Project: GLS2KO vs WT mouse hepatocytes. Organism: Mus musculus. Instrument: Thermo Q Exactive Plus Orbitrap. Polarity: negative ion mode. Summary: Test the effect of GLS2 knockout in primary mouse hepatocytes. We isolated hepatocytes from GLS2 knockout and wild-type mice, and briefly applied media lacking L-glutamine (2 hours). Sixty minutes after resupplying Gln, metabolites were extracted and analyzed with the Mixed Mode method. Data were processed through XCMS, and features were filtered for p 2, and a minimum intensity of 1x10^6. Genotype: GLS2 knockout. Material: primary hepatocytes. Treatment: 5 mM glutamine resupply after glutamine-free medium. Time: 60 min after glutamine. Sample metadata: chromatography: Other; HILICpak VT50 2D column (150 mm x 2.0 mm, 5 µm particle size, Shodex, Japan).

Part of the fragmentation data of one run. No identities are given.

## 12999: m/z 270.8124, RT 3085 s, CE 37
126.9049:999

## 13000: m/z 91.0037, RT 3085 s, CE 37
62.0348:444 67.7924:404 72.1024:999

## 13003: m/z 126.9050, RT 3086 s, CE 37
126.9051:999

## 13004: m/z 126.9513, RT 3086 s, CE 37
126.9051:999

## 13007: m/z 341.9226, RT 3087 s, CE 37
126.9051:999

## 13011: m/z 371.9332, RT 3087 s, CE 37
71.0280:57 126.9051:999

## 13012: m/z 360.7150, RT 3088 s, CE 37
126.9051:759 151.0663:21 241.2801:23 360.7154:999

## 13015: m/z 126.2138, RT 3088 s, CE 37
53.3283:599 56.6000:459 57.1024:508 72.3562:911 81.7899:533 87.3361:628 123.4618:617 126.2103:999

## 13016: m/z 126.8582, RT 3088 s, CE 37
126.9050:999

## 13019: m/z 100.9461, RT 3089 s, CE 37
71.0958:7 84.9513:38 100.9462:999

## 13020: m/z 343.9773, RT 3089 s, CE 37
71.6430:125 98.9492:999 126.9052:172 138.6334:27 279.8565:34

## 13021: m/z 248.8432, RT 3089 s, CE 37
98.9491:999 126.9054:117 248.8432:146

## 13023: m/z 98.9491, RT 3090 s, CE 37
82.9542:37 98.9491:999

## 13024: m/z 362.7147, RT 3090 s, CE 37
58.3912:27 60.8527:23 78.5025:23 126.9052:732 131.5847:23 161.6610:23 218.4915:25 362.7144:999

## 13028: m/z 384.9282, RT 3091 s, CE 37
56.0874:42 92.0943:44 94.0938:42 126.9052:999 276.7496:52 304.3759:47

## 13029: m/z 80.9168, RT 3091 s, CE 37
58.9846:21 71.6508:20 80.9169:999

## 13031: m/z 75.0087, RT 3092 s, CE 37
72.9930:65 75.0088:999

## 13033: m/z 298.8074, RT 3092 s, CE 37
97.1231:56 121.7799:51 125.4811:54 126.9052:999 282.6856:70

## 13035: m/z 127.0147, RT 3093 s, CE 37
126.9050:999

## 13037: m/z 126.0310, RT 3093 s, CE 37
66.2163:428 69.8270:372 93.5456:500 105.6568:396 126.0306:999

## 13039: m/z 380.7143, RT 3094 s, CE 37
126.9050:999 380.7148:92

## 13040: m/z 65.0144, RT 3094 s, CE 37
51.1817:10 65.0144:999

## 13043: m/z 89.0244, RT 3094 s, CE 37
56.4468:52 68.3602:52 74.3836:59 80.2408:53 80.4980:54 85.9908:62 89.0245:999

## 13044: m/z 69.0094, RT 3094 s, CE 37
53.2945:55 69.0094:999

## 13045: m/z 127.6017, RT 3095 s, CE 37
66.2744:961 83.0281:999 86.2791:908 87.8251:974

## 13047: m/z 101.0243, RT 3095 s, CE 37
84.9512:999

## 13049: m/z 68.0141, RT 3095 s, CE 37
50.0033:847 68.0142:999

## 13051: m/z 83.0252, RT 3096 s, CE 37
51.5625:28 53.3828:23 63.8911:24 72.2283:54 72.7728:22 78.3130:20 83.0251:999

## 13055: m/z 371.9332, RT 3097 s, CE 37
126.9050:999

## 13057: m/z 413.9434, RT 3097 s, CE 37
64.6087:21 94.3128:24 107.8452:23 126.9052:999 325.4675:23

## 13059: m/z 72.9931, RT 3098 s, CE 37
62.2540:436 72.9931:999

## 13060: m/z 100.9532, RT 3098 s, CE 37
84.9512:999

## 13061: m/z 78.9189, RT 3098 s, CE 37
51.8816:16 65.1280:17 66.4089:16 68.3484:19 74.3595:21 78.9189:999

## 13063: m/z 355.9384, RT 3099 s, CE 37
56.0905:21 72.6814:33 78.5765:20 94.1187:23 126.9051:999 337.3597:25

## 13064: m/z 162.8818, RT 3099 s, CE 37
72.0550:189 110.9344:206 126.9050:999

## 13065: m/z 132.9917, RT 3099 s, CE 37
50.3141:185 68.9958:999 102.7042:245 111.4847:197 116.6447:208 121.6170:200

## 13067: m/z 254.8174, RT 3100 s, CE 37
126.9051:999 254.8177:124

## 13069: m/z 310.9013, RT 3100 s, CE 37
126.9052:999 183.0130:206 198.0878:180

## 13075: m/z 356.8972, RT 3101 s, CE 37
126.9052:999

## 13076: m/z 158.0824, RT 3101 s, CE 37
53.9018:456 72.0456:609 158.0826:999

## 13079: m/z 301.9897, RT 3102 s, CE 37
100.9463:20 102.0560:30 126.9052:999

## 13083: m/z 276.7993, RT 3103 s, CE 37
126.9051:999 276.7997:814

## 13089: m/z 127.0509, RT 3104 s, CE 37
126.9051:999

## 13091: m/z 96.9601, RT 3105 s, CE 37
67.0308:51 78.9589:80 79.9572:46 96.9601:999

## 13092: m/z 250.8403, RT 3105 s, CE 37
57.5893:86 71.5658:351 84.3372:69 100.9461:999 176.5356:101 250.8400:185

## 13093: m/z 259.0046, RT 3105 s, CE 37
103.5145:820 109.4507:999 196.1270:925

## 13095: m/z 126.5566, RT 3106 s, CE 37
126.9051:999

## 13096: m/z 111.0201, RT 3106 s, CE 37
72.3568:653 80.3520:440 100.0688:453 111.0200:999

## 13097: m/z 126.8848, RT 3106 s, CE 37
126.9050:999 127.0496:6

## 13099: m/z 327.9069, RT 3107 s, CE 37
126.9051:999

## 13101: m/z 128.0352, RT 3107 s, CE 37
50.1578:69 67.7785:63 93.1623:58 94.2435:56 128.0355:999

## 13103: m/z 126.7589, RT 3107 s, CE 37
126.9051:999

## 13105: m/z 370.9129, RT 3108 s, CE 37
99.5542:21 126.9051:999

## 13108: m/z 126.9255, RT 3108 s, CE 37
126.9050:999 127.0512:8

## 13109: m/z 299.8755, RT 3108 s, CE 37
98.9492:229 126.9052:999 180.9326:29 254.8167:28 275.8011:26

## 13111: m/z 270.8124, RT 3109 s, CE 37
126.9052:999

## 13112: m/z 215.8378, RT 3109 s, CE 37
54.6553:23 71.3084:87 71.7867:25 73.2632:27 114.7584:23 126.9053:327 154.4229:27 158.8483:27 215.8381:999

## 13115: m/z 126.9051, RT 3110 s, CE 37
126.9052:999

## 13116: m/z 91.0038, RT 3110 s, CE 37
73.4300:999

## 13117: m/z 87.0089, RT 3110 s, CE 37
65.9756:999 66.6786:945 68.7047:969
